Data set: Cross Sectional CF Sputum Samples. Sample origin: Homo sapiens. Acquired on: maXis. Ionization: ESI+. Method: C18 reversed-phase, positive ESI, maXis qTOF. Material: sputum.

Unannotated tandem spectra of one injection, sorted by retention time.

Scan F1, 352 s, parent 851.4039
120.0835|7%
136.0778|7%
179.0664|7%
200.1355|6%
223.0259|7%
242.1432|7%
249.1528|6%
256.1618|7%
258.1319|7%
316.1775|7%
416.8412|7%
437.0741|9%
437.1941|100%
438.1964|43%
439.2041|15%
440.2259|6%
497.3015|7%
524.2060|7%
648.3929|6%
719.4579|7%
807.4601|7%
816.9384|7%

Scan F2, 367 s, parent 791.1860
143.0504|12%
147.0706|19%
152.0099|12%
155.0684|12%
166.7993|12%
202.0783|14%
212.1037|13%
230.1116|16%
259.1022|36%
261.1241|15%
341.1427|50%
342.1549|16%
344.1977|15%
358.1734|100%
359.1758|49%
372.1894|31%
390.6715|13%
429.1955|15%
471.2805|17%
615.2952|15%
680.9175|12%
706.4619|12%

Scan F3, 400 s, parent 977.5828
124.0866|4%
184.0714|8%
282.2791|5%
282.3409|4%
313.2726|46%
314.2793|7%
339.2896|33%
340.2901|8%
393.2437|5%
436.2823|19%
437.2837|8%
454.2932|100%
454.3702|5%
455.3019|18%
456.3050|10%
478.3369|4%
496.3476|16%
497.3488|8%
498.3475|4%
518.3174|6%
520.3329|7%
524.3003|7%

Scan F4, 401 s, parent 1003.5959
313.2669|3%
339.2894|100%
340.2920|29%
341.2925|5%
462.2973|7%
480.3081|46%
481.3137|14%
482.3167|4%
496.3366|26%
497.3398|9%
518.3246|7%
519.3163|7%
524.2962|4%

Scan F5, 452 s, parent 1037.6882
104.1066|15%
226.9525|8%
234.0540|9%
283.1597|10%
425.3456|9%
489.3221|8%
510.3002|13%
513.2774|14%
541.1390|9%
546.4470|8%
550.3955|9%
565.2640|8%
572.3704|100%
572.4406|12%
572.4816|8%
573.3658|34%
573.4464|8%
574.3205|11%
574.3831|15%
575.3839|9%
623.0855|8%
727.1123|7%

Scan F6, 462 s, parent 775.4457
158.9453|4%
159.0074|22%
160.0101|5%
184.0813|5%
229.8066|4%
242.1861|5%
262.2391|4%
263.1970|6%
264.1957|5%
305.1959|5%
306.8791|4%
313.0845|5%
313.1820|23%
352.3713|5%
398.3399|4%
399.0822|5%
399.2183|100%
400.2181|38%
400.3163|5%
401.2238|9%
557.2815|4%
592.5740|5%

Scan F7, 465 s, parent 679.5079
176.0641|11%
185.0804|11%
189.1122|13%
229.2794|11%
262.0909|11%
264.9889|12%
277.0909|10%
292.9063|11%
320.8848|11%
348.9723|15%
350.1840|10%
351.2493|100%
351.3013|21%
352.2550|34%
353.2822|12%
364.1063|12%
368.1878|13%
369.0199|13%
497.3580|10%
498.2939|11%
499.3595|10%
558.3961|11%

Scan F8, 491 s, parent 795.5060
129.9887|5%
162.8765|5%
189.8291|5%
238.8808|5%
257.2951|5%
264.8658|5%
339.2921|5%
403.2790|21%
405.2971|7%
415.2121|100%
415.8301|5%
416.1261|5%
416.2139|28%
417.2081|11%
418.3188|6%
438.9869|5%
463.2105|5%
464.1748|5%
517.2822|6%
575.9482|5%
611.3459|6%
728.5654|5%

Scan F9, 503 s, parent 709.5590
349.2104|6%
350.2135|8%
353.2671|100%
354.2694|18%
355.2717|4%
379.2825|79%
380.2853|20%
381.2876|4%

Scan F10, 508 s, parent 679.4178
124.9993|5%
141.1052|6%
174.8010|5%
184.0721|12%
185.0745|5%
247.0051|5%
253.1510|5%
318.2838|4%
319.2385|4%
322.1363|5%
322.2005|5%
324.1997|5%
325.2083|22%
326.2166|4%
349.2055|4%
370.3351|5%
379.2779|6%
416.2767|5%
434.2046|5%
449.1754|5%
677.4045|11%
679.4187|100%

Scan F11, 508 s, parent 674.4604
118.9770|18%
184.0742|33%
214.7701|13%
265.8766|16%
267.1235|65%
273.1575|14%
316.1417|16%
319.2303|18%
323.1867|100%
324.1963|28%
330.1998|16%
349.2157|15%
415.1720|50%
416.1739|17%
429.2972|22%
433.1928|18%
471.2349|27%
489.2586|18%
527.2953|26%
529.3063|13%
545.2885|14%
583.3472|18%

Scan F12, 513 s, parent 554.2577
80.9430|13%
82.9404|11%
120.0854|14%
149.0443|15%
167.0485|14%
193.8076|12%
200.9571|11%
202.0323|15%
244.1451|13%
307.2655|13%
329.9539|12%
372.1733|12%
379.2787|11%
419.1800|24%
420.1806|20%
425.4686|12%
452.1671|14%
477.3081|13%
508.5481|25%
539.0461|11%
544.8170|12%
554.2563|100%

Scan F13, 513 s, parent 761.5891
184.0724|28%
185.0743|8%
189.9716|8%
213.0951|7%
230.1471|11%
231.1453|7%
241.7499|8%
268.0493|8%
285.0092|7%
300.9941|7%
334.1865|7%
339.1750|7%
349.2196|14%
376.2187|8%
379.2811|100%
380.2855|18%
380.3433|7%
381.2929|7%
405.2986|95%
406.2201|8%
406.3023|43%
531.2513|7%

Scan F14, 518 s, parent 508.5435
72.9485|10%
83.0871|13%
89.0601|11%
102.0933|10%
193.0362|13%
196.0001|9%
256.2654|12%
262.2486|12%
283.1798|8%
284.2946|12%
295.2313|15%
301.2598|9%
332.9760|11%
339.2083|10%
354.3929|15%
354.9320|11%
365.1274|9%
375.2285|10%
377.3378|12%
379.2711|10%
449.2467|8%
508.5413|100%

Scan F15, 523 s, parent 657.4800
105.1122|11%
119.0832|14%
147.0078|9%
151.1461|10%
156.9465|10%
176.0357|9%
178.0380|9%
184.0788|11%
302.0124|12%
311.8824|9%
313.2778|10%
323.7829|12%
326.2558|13%
351.2263|100%
352.2288|39%
352.2666|12%
359.1728|9%
472.4346|9%
575.1280|10%
581.2375|18%
590.2386|10%
637.2953|9%

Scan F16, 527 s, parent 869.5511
131.8676|7%
174.9637|7%
184.0723|9%
186.0736|9%
187.0728|8%
338.1103|7%
375.2261|12%
447.0750|9%
476.9866|7%
481.2204|7%
544.3483|9%
553.2601|100%
553.5377|10%
554.2573|40%
555.2598|9%
555.3210|7%
556.2678|8%
571.1492|7%
730.0793|7%
747.4505|8%
784.5585|8%
806.6166|7%

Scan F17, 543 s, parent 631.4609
124.0872|15%
134.0198|15%
135.0043|17%
141.0931|18%
171.0389|17%
179.0471|20%
202.9287|14%
204.1937|16%
254.8264|17%
263.2343|20%
266.1094|14%
270.9698|14%
301.0535|14%
317.2058|18%
327.2278|100%
327.2832|19%
339.2478|17%
351.2111|14%
355.2124|16%
366.1114|14%
469.3712|14%
629.3677|20%

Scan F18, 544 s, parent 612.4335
102.0630|14%
104.1055|14%
126.0524|15%
146.9809|14%
185.1253|15%
190.2398|12%
195.1517|16%
198.8935|12%
202.9993|16%
204.0856|28%
226.0339|13%
253.1059|12%
262.2599|25%
276.0853|12%
299.0652|14%
302.1500|12%
327.2268|100%
328.2291|37%
382.2532|14%
426.4359|12%
470.0644|16%
554.3732|21%

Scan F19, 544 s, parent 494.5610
83.0878|12%
136.0038|12%
176.0617|17%
195.1239|13%
233.0175|11%
253.1280|12%
258.9682|11%
278.9698|13%
282.2900|11%
346.7951|10%
363.1524|15%
363.1745|21%
377.2365|12%
380.1844|10%
387.9919|13%
407.3239|11%
424.2466|10%
432.3265|14%
441.2548|11%
456.1144|10%
475.2983|11%
494.5611|100%

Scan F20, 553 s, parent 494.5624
87.9751|11%
118.0505|10%
137.0212|12%
162.0553|10%
162.9981|10%
184.8875|13%
210.1537|12%
233.1087|14%
240.2374|9%
243.9273|12%
298.1378|12%
336.1279|13%
348.1849|12%
349.1352|9%
353.3115|14%
363.1769|11%
364.1853|10%
380.0024|10%
382.1368|10%
397.8828|10%
458.0783|10%
494.5647|100%

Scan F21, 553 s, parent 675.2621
86.0890|6%
128.9593|6%
166.1015|6%
183.2288|6%
184.0733|100%
184.1071|7%
185.0716|11%
239.2216|5%
262.2559|5%
288.9353|6%
299.3163|6%
315.2307|9%
318.1269|5%
353.2480|8%
407.1483|8%
408.1349|5%
412.7342|6%
461.1596|6%
463.2623|6%
555.3391|6%
656.3060|8%
675.2604|11%

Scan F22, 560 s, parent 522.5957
89.0600|14%
135.0275|12%
175.0374|17%
184.0769|12%
184.8896|10%
185.1581|10%
236.0502|10%
260.0543|12%
270.3047|15%
284.8212|10%
314.2707|11%
368.3021|10%
418.6685|10%
448.3747|12%
450.7350|12%
464.3503|11%
465.2375|13%
476.2314|11%
503.4011|11%
513.7164|11%
520.6177|14%
522.5928|100%

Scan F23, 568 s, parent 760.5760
164.0100|11%
167.1153|12%
177.1055|14%
184.0737|100%
185.1041|14%
186.1197|12%
193.0804|12%
198.0510|12%
218.9179|14%
308.2071|11%
326.8342|13%
339.3068|13%
339.3507|14%
340.2925|12%
364.3073|12%
369.0008|11%
370.8016|11%
412.4078|13%
418.9819|12%
419.8043|11%
481.2310|11%
715.4575|13%

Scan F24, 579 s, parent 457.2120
103.0556|22%
131.0446|10%
135.0019|11%
142.0641|34%
143.0574|10%
146.0570|11%
161.0825|10%
196.0896|15%
210.1018|14%
220.0839|12%
240.2651|10%
246.1004|100%
247.1025|24%
265.1115|11%
311.1557|12%
315.0144|10%
333.1569|12%
340.3287|12%
396.2152|11%
441.2050|10%
455.3387|13%
455.3891|11%

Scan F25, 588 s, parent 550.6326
147.0127|14%
167.0407|14%
177.1136|16%
186.8746|12%
195.9640|17%
206.9160|14%
227.1054|15%
233.9021|13%
242.8424|21%
243.8410|16%
244.0583|13%
271.3271|14%
296.3119|12%
320.9492|15%
355.0333|17%
360.8667|13%
379.2558|13%
394.4152|13%
417.2263|13%
508.5521|17%
509.5487|17%
550.6244|100%

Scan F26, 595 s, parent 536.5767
123.0818|14%
126.0928|14%
134.0453|18%
135.0004|18%
161.0121|13%
172.0338|16%
186.9044|12%
195.9695|15%
208.8879|13%
233.0241|25%
237.2124|15%
239.2313|12%
242.8458|12%
263.9964|12%
282.2791|22%
284.3351|13%
299.3043|13%
330.2321|11%
412.8642|12%
509.5439|15%
521.5956|12%
536.5829|100%

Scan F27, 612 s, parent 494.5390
80.9501|20%
158.9618|18%
184.8906|21%
196.1171|19%
198.0343|16%
226.9556|22%
233.0212|28%
254.3003|25%
265.0440|20%
283.1765|16%
291.1637|17%
299.1141|19%
310.8303|24%
312.8268|27%
328.9474|19%
338.9628|18%
419.2350|17%
439.2288|16%
478.5078|20%
480.4449|16%
486.5865|19%
494.5343|100%

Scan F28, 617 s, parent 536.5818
115.0868|12%
134.1008|15%
147.0165|11%
157.1586|14%
158.9656|11%
233.0111|11%
238.2273|11%
242.8489|12%
245.8476|11%
278.2310|11%
282.2780|25%
282.8224|11%
284.2977|11%
285.2917|11%
299.3300|22%
333.9023|13%
371.1890|11%
378.3185|14%
382.2703|11%
458.6927|10%
494.0527|13%
536.5837|100%

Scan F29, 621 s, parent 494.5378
85.1052|84%
90.9764|62%
104.0004|52%
129.0589|59%
162.9959|97%
184.1183|55%
221.1384|58%
223.9944|67%
242.8485|53%
252.8832|100%
253.0426|86%
256.2632|63%
261.9655|66%
270.2835|66%
307.1506|53%
309.1118|58%
312.8354|56%
321.9039|55%
343.1554|54%
365.1677|98%
439.2788|53%
487.7623|65%

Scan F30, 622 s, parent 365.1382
90.9728|98%
90.9955|63%
105.0676|65%
121.0614|44%
143.0271|75%
158.9607|43%
162.9886|49%
163.0089|49%
167.0438|100%
182.9606|45%
184.8925|63%
186.9863|54%
195.0749|49%
195.9699|50%
241.0988|50%
273.0823|47%
279.1305|47%
280.3108|49%
284.1414|45%
295.1295|54%
307.1513|57%
309.1614|53%

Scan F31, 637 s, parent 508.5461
80.9502|6%
97.0434|6%
100.0708|5%
104.0075|6%
105.0063|6%
142.9427|12%
196.8667|6%
215.1519|6%
239.2499|6%
256.2639|15%
257.2598|5%
270.3258|6%
284.3298|6%
286.3131|6%
294.3338|6%
339.1274|6%
354.1314|7%
372.1736|5%
472.3443|6%
477.2998|6%
499.7776|5%
508.5480|100%

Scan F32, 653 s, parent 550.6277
124.0921|14%
131.0856|9%
134.0267|8%
158.9631|11%
162.0604|9%
173.0807|8%
176.0600|16%
208.8991|8%
219.9866|8%
230.9860|8%
233.0147|8%
237.1447|9%
255.0739|9%
263.1964|20%
295.8768|11%
313.1782|100%
314.1719|16%
378.2414|8%
489.2071|8%
541.3047|8%
548.9445|8%
550.6238|71%

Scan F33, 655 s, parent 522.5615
88.0775|9%
100.0802|8%
134.9993|6%
158.9622|6%
180.0562|8%
187.0422|7%
236.2357|6%
254.9780|7%
270.3149|13%
271.2870|8%
284.2937|7%
295.1618|6%
328.1388|6%
342.8998|7%
357.1511|12%
381.3125|8%
382.3380|7%
389.2452|6%
412.4465|8%
488.0807|7%
519.3531|7%
522.5620|100%

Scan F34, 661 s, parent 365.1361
85.0683|100%
104.0080|95%
149.0827|75%
158.9674|60%
160.0923|55%
168.1316|73%
185.9033|75%
231.0945|47%
274.0609|68%
307.7912|70%
312.3243|83%
322.1495|70%
349.1948|70%
363.2563|55%

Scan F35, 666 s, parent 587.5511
65.0358|8%
72.9163|10%
87.9846|11%
104.0085|11%
123.1238|9%
147.0156|9%
148.0074|8%
173.9897|11%
176.0648|10%
200.9629|8%
206.8931|8%
216.9296|19%
233.0291|11%
266.8531|8%
325.0543|10%
327.0717|8%
343.2236|10%
419.8331|8%
424.1659|9%
435.8732|10%
566.7636|12%
587.5441|100%

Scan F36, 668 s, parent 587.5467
87.9790|8%
90.9555|8%
105.0042|8%
111.0452|8%
120.9868|10%
134.0200|7%
147.0150|15%
161.9696|7%
184.8901|7%
208.8822|7%
216.0741|7%
216.9196|14%
226.9518|11%
239.0161|10%
243.9743|8%
246.0717|11%
251.0171|8%
317.0717|8%
345.7601|7%
368.9627|8%
425.1612|8%
587.5499|100%

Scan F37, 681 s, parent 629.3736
91.9743|10%
125.0567|10%
149.0391|9%
162.9980|10%
196.8625|10%
200.9567|10%
216.9270|12%
218.9198|9%
219.9275|9%
231.0100|11%
263.9570|9%
281.0522|10%
298.0244|9%
298.9724|14%
326.8766|9%
340.9955|9%
496.2891|9%
497.2692|10%
553.3276|10%
553.4150|10%
627.4286|9%
629.3715|100%

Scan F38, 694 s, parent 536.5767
74.9624|10%
80.9573|10%
87.9827|11%
90.9763|10%
124.0851|12%
132.9863|9%
167.0125|12%
176.0730|13%
216.9204|19%
244.0271|9%
251.1147|12%
270.3104|13%
273.1703|11%
282.2801|46%
283.2870|9%
284.2966|13%
299.3050|11%
379.6582|11%
380.3984|11%
480.4359|11%
499.2173|11%
536.5836|100%

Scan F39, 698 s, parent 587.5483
90.9762|7%
104.0064|10%
120.9824|6%
147.0145|6%
153.0511|5%
158.9641|5%
160.1154|6%
200.8586|9%
200.9460|5%
204.0634|5%
206.8964|6%
216.9186|9%
226.9489|13%
231.9451|5%
245.1122|6%
255.9228|5%
276.0431|5%
359.1240|5%
419.9674|5%
424.0921|5%
585.5875|5%
587.5500|100%

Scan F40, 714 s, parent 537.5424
78.0627|17%
83.0835|14%
90.9762|20%
163.0018|17%
177.1161|16%
190.0229|31%
200.9487|13%
216.9240|15%
218.9209|16%
265.1346|13%
282.0468|13%
282.2787|100%
282.3122|17%
283.2801|20%
284.2872|23%
299.3036|29%
300.3047|30%
338.3408|14%
341.2504|14%
417.3153|13%
470.9753|17%
535.4153|13%

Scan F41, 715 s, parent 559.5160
90.9790|13%
106.9442|9%
127.0410|16%
158.9652|17%
184.9877|9%
200.1687|10%
204.0774|10%
210.0991|10%
210.9009|12%
213.9810|10%
216.9269|16%
217.9335|10%
218.9238|11%
219.9160|10%
223.9466|10%
226.9578|17%
310.3220|11%
357.0735|11%
383.4324|10%
427.1060|10%
427.3361|12%
559.5118|100%

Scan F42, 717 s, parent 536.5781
128.8558|18%
162.0734|13%
162.9916|15%
167.0482|15%
185.0501|14%
216.9203|17%
226.9531|22%
233.0231|16%
245.9593|13%
250.8881|14%
268.3001|13%
281.2934|36%
282.2804|87%
283.2817|14%
299.3055|33%
302.0306|14%
307.2274|16%
378.1687|14%
453.3730|13%
489.2476|13%
492.5505|15%
536.5798|100%

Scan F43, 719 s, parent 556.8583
90.9769|79%
103.9901|58%
120.9867|62%
158.9626|60%
176.0646|100%
193.9929|46%
216.9256|65%
223.0550|51%
226.9524|82%
230.9408|59%
240.2622|66%
255.2837|51%
294.9320|52%
306.0017|59%
313.9641|45%
316.9299|47%
355.1265|43%
355.1864|50%
357.0584|43%
373.2707|59%
377.7585|49%
413.3204|45%

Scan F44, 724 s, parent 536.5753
82.9457|6%
107.9786|7%
162.9930|10%
203.2148|6%
230.9962|7%
248.1243|6%
264.8452|6%
281.2958|22%
282.2800|27%
283.2060|7%
283.2819|11%
283.3164|6%
296.9103|6%
299.3054|35%
300.3066|7%
313.1893|6%
326.7582|6%
334.8426|6%
343.0442|7%
451.0595|6%
500.3454|6%
536.5761|100%

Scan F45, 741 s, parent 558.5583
135.0024|17%
158.9655|22%
175.0168|21%
216.9288|42%
226.9516|42%
227.9543|18%
234.8825|19%
259.2542|22%
264.8438|18%
288.9386|18%
290.0086|21%
294.0171|20%
298.9805|20%
300.0023|18%
307.9007|22%
322.9686|18%
326.0016|21%
373.8652|19%
407.8434|18%
471.2179|17%
555.8191|22%
558.5527|100%

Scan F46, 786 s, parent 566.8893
90.9723|13%
91.9879|13%
147.0101|13%
158.9663|50%
192.9561|10%
208.8907|11%
226.9523|100%
239.0375|12%
249.9001|14%
255.9290|10%
267.2556|11%
282.2772|17%
283.2739|11%
290.1162|16%
299.0657|10%
308.0221|15%
310.3132|27%
311.3131|14%
317.8773|12%
328.1148|12%
338.9443|14%
507.3875|11%

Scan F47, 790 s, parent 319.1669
80.9502|11%
135.0508|11%
142.9888|10%
172.1148|10%
184.8855|10%
184.9096|10%
188.0778|10%
201.1237|11%
212.1047|27%
212.1329|11%
213.1137|48%
229.0630|12%
233.1063|12%
236.1056|18%
237.1113|15%
237.1575|10%
238.1047|18%
239.1301|11%
264.1194|12%
278.1412|10%
279.1367|12%
319.1666|100%

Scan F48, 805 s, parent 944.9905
120.0765|26%
155.0519|26%
187.0972|30%
255.0931|27%
282.9420|39%
285.7982|29%
299.2684|42%
305.8904|36%
317.8754|29%
355.2725|32%
415.0154|29%
543.2770|38%
659.7640|30%
688.7101|27%
790.5609|33%
798.5009|30%
820.8041|26%
824.5160|34%
841.6258|37%
849.4990|32%
904.7225|32%
944.9835|100%
